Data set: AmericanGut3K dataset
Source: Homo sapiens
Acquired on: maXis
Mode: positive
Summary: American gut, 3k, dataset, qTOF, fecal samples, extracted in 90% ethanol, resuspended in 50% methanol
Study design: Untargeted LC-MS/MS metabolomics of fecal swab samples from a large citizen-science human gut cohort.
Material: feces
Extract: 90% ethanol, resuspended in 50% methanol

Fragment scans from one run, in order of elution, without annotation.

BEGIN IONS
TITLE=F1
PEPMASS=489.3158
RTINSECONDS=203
89.059 997
133.086 999
166.090 260
177.112 550
188.104 231
221.140 398
472.292 310
480.802 433
481.303 436
483.280 306
END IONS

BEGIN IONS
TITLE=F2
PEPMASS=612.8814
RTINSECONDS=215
87.045 98
89.059 864
133.087 999
177.113 527
199.128 114
221.138 255
243.152 156
604.367 112
611.324 129
612.883 227
END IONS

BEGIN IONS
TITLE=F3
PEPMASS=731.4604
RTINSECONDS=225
89.060 537
124.083 85
133.085 388
155.100 74
177.113 202
722.943 355
723.446 294
723.947 107
725.427 97
731.462 999
END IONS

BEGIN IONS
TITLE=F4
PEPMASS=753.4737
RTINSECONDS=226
87.043 185
89.058 539
124.082 171
133.085 428
144.077 118
177.110 175
199.122 118
744.974 237
745.978 197
753.476 999
END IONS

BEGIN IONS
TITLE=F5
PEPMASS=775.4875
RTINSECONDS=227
87.045 213
89.060 386
133.087 762
177.112 662
221.142 182
305.153 136
766.985 245
767.483 137
771.359 136
775.488 999
END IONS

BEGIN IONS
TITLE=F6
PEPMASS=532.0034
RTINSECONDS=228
89.060 761
90.065 127
102.068 208
124.081 112
133.087 999
166.092 177
177.113 624
199.124 197
221.139 404
243.153 157
END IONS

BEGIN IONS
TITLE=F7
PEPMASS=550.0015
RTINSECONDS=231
80.055 162
89.059 814
102.067 163
124.080 190
133.085 999
146.095 221
155.101 333
177.112 870
199.128 208
221.139 214
END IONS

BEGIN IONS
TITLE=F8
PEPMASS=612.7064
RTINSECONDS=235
89.060 593
133.085 999
155.099 194
177.111 484
180.104 179
221.142 160
232.129 150
243.153 249
265.166 185
303.170 180
END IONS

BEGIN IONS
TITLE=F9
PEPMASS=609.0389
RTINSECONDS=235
89.060 999
102.068 177
124.081 202
133.085 909
155.100 459
177.112 610
180.103 488
199.125 162
221.140 272
303.171 341
END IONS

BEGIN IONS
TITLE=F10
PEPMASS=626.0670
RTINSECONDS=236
89.059 207
133.085 178
177.111 109
245.936 58
289.946 59
301.155 81
541.012 84
622.029 195
623.033 999
624.031 183
END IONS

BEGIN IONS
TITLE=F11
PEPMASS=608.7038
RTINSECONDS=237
89.061 700
133.086 999
177.113 761
180.100 614
221.138 287
243.154 221
303.136 233
303.174 185
482.233 182
605.301 347
END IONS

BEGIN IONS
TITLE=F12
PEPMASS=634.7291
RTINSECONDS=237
87.040 194
89.059 999
124.084 221
133.085 818
177.112 288
188.103 150
199.133 249
221.141 344
265.166 282
297.158 148
END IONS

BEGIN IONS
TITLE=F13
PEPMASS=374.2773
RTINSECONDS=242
133.102 59
145.100 66
199.148 127
213.162 112
227.180 53
247.168 64
261.182 100
355.263 999
356.267 324
374.278 224
END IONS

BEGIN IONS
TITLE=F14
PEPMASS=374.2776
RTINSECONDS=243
119.086 65
133.102 46
157.100 56
173.131 78
199.147 108
213.165 69
261.187 73
355.264 999
356.267 301
374.280 152
END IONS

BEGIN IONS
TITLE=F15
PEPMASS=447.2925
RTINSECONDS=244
226.087 35
283.117 147
284.129 26
299.111 43
311.150 158
312.155 35
318.161 33
428.314 31
435.263 29
447.293 999
END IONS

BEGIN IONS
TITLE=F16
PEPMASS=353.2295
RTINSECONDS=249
105.071 84
133.067 76
178.024 74
187.152 68
197.129 82
199.154 146
321.079 68
335.221 72
344.747 68
353.233 999
END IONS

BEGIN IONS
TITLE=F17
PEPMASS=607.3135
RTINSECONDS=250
148.075 306
166.086 999
167.090 344
291.171 998
299.139 421
480.211 517
481.220 372
587.285 344
605.299 274
607.319 727
END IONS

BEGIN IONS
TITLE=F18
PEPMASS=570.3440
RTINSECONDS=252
133.087 376
182.082 201
199.150 226
307.246 168
335.234 316
353.247 391
355.265 161
373.271 155
552.339 232
570.341 999
END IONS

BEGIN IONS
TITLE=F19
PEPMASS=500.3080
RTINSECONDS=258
126.023 81
133.087 96
339.271 81
464.284 999
465.286 179
466.287 112
482.295 193
483.299 66
498.322 70
498.354 108
END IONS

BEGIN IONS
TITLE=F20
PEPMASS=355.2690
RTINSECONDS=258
131.089 606
143.088 521
145.099 632
147.117 530
161.132 564
197.129 521
213.163 649
245.156 999
297.195 572
353.191 709
END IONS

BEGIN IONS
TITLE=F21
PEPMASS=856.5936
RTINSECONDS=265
339.266 266
353.248 939
371.256 226
389.261 263
407.279 999
408.284 534
414.304 927
415.303 303
432.316 862
433.318 465
END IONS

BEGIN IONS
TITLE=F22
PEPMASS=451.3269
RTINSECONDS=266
135.117 87
161.134 63
211.150 101
306.211 65
321.260 86
339.268 181
414.301 999
415.306 295
432.310 116
433.327 84
END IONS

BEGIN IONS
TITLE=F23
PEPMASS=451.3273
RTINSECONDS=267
133.101 67
211.150 117
229.157 64
321.258 65
339.264 160
414.301 999
415.306 394
416.310 64
432.313 161
433.315 68
END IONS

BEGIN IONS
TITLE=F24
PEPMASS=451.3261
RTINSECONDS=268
119.085 57
135.118 92
149.131 91
158.080 104
161.134 83
321.262 73
339.267 180
414.300 999
415.305 337
432.309 183
END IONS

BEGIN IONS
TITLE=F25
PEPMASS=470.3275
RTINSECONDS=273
145.100 42
213.166 37
220.140 38
283.195 36
318.207 45
353.306 42
355.176 37
391.169 36
424.327 73
470.326 999
END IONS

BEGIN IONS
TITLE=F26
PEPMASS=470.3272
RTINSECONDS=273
102.067 54
145.102 83
162.093 57
236.163 58
243.142 97
261.148 58
430.271 76
431.318 78
459.657 85
470.325 999
END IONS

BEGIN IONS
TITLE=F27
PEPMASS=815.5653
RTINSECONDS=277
353.248 115
355.263 999
356.267 217
371.258 520
372.261 131
373.274 639
374.278 150
389.269 60
813.554 46
815.565 87
END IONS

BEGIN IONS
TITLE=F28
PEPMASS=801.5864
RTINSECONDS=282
185.136 53
213.162 50
355.264 999
356.267 281
359.272 53
373.220 49
373.273 633
374.276 179
391.290 59
392.300 49
END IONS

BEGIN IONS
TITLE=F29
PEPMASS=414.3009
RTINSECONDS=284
110.101 111
121.100 154
147.107 113
149.130 152
159.118 141
252.151 121
339.267 158
355.262 141
398.303 124
414.303 999
END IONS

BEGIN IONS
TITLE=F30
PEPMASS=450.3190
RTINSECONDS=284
131.087 69
145.102 71
175.147 97
201.162 85
215.179 61
321.260 63
339.270 202
414.300 999
415.304 231
432.314 309
END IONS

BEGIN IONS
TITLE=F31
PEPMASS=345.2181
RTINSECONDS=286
146.062 64
147.055 64
161.075 45
184.074 103
206.072 83
216.065 69
219.078 140
284.200 155
285.197 412
345.220 999
END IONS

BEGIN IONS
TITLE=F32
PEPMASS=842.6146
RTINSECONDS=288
213.166 82
245.814 87
339.268 114
414.301 999
415.305 151
432.311 156
449.279 122
450.321 842
451.329 262
454.295 85
END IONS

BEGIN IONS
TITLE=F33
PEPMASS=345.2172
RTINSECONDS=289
146.059 83
147.052 106
172.040 92
184.076 116
187.087 90
206.067 105
219.076 163
284.201 128
285.199 381
345.219 999
END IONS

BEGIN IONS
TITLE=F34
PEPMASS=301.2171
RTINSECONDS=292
81.069 274
93.069 286
121.101 158
159.117 161
161.132 286
163.143 225
187.149 183
255.212 192
284.246 183
301.214 999
END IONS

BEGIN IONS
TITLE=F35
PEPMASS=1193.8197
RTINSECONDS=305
391.286 20
392.290 20
411.250 21
413.267 999
414.269 284
415.268 39
431.276 60
803.541 369
804.547 180
805.553 45
END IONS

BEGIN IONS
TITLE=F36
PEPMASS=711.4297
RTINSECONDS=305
310.259 46
355.262 44
373.273 48
374.272 51
391.288 71
411.248 124
413.206 46
413.265 999
414.269 286
415.274 43
END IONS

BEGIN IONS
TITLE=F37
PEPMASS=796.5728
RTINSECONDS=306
309.258 384
355.264 484
371.258 928
373.273 585
389.269 583
391.285 999
406.295 867
408.311 390
411.251 846
413.266 323
END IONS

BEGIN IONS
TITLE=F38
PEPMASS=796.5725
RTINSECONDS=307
325.254 314
371.259 745
373.273 276
389.268 479
391.283 442
406.295 806
407.300 216
411.251 999
412.254 184
413.264 183
END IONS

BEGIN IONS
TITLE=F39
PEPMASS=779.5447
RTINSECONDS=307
309.259 288
325.255 400
353.246 194
355.264 389
371.258 999
372.261 311
373.273 491
389.269 822
391.283 796
392.288 231
END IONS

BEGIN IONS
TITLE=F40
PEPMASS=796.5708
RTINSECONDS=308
325.253 351
371.258 720
372.261 223
373.274 168
389.270 531
391.284 345
406.294 752
407.303 218
411.250 999
412.255 194
END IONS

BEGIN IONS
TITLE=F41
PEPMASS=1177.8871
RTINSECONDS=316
275.201 25
339.269 36
357.279 999
358.283 268
359.286 31
375.290 88
376.293 23
785.594 245
786.597 127
787.599 36
END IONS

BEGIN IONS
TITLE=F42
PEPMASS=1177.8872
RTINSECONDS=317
275.201 26
339.269 34
357.280 999
358.283 285
359.286 35
375.290 104
376.293 26
785.593 274
786.597 142
787.600 37
END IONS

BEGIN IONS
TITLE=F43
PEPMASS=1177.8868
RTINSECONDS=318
275.201 24
339.269 32
357.279 999
358.283 249
359.286 32
375.290 95
376.293 24
785.593 303
786.597 158
787.601 44
END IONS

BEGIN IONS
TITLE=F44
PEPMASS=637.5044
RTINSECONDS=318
149.131 51
191.180 122
209.190 190
227.201 941
228.204 145
244.228 47
245.211 130
357.279 999
358.281 274
375.289 73
END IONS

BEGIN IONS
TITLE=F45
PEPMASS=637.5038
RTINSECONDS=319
135.116 48
191.180 109
209.190 161
227.201 886
228.203 124
245.211 141
339.266 33
357.279 999
358.282 276
375.290 85
END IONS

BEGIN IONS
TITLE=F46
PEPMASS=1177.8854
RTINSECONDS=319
275.201 21
339.268 34
357.279 999
358.282 252
359.285 29
375.290 94
376.294 21
785.593 251
786.597 136
787.598 34
END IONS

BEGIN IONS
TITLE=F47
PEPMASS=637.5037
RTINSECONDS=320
135.117 54
191.180 77
209.191 154
227.201 875
228.203 102
245.213 124
357.279 999
358.282 266
359.286 35
375.290 81
END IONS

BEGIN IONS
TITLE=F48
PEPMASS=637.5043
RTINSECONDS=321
191.180 86
209.190 143
227.201 641
228.203 87
245.210 112
339.268 62
357.279 999
358.283 256
359.284 35
375.288 107
END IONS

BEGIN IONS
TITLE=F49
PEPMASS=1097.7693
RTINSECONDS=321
215.181 35
339.269 61
357.280 999
358.282 247
359.287 41
375.290 110
376.292 34
785.594 332
786.596 144
787.597 44
END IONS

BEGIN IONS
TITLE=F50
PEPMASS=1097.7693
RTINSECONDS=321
339.269 58
357.279 999
358.283 231
359.286 31
375.290 119
376.295 26
767.580 35
785.594 480
786.596 259
787.602 67
END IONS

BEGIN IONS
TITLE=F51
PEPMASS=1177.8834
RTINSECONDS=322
339.268 61
357.279 999
358.283 247
359.286 34
375.289 136
376.293 38
783.577 28
785.593 340
786.597 171
787.600 48
END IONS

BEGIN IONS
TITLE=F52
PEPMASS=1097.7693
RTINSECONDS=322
195.138 27
215.180 28
339.268 57
357.279 999
358.283 269
359.285 40
375.290 86
376.293 29
785.593 191
786.595 115
END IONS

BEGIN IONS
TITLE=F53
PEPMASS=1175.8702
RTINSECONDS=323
339.269 55
355.264 46
357.279 999
358.283 259
373.275 55
375.289 134
783.578 70
785.593 406
786.597 189
787.600 45
END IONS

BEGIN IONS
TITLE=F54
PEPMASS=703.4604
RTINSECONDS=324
247.170 71
337.254 284
339.267 74
355.263 735
356.268 173
357.278 999
358.283 228
373.273 504
374.278 171
375.284 104
END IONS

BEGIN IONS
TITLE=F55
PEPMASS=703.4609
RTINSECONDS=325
159.118 74
215.180 76
261.185 76
337.255 264
355.264 675
356.267 168
357.279 999
358.281 179
373.274 598
374.278 133
END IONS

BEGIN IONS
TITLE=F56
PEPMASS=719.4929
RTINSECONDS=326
337.252 197
355.262 779
356.267 233
357.280 999
358.283 188
373.275 571
374.278 127
375.287 80
408.308 89
410.329 84
END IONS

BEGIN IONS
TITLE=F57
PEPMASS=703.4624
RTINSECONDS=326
213.164 77
337.253 318
338.254 122
355.263 680
356.265 217
357.279 999
358.282 183
373.275 579
374.277 162
375.286 121
END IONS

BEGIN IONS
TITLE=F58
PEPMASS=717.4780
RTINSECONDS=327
283.207 104
337.256 182
355.263 678
356.268 201
357.277 999
358.284 164
373.275 654
374.278 151
375.297 77
408.309 94
END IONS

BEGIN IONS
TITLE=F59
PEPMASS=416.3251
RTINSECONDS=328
133.102 74
145.100 76
159.118 109
175.148 266
213.164 105
227.179 74
397.311 999
398.315 331
399.320 75
416.324 192
END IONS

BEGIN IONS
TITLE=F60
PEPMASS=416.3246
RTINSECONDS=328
133.103 82
145.102 116
159.116 104
175.151 236
199.149 75
213.164 81
397.310 999
398.313 305
399.318 124
416.322 251
END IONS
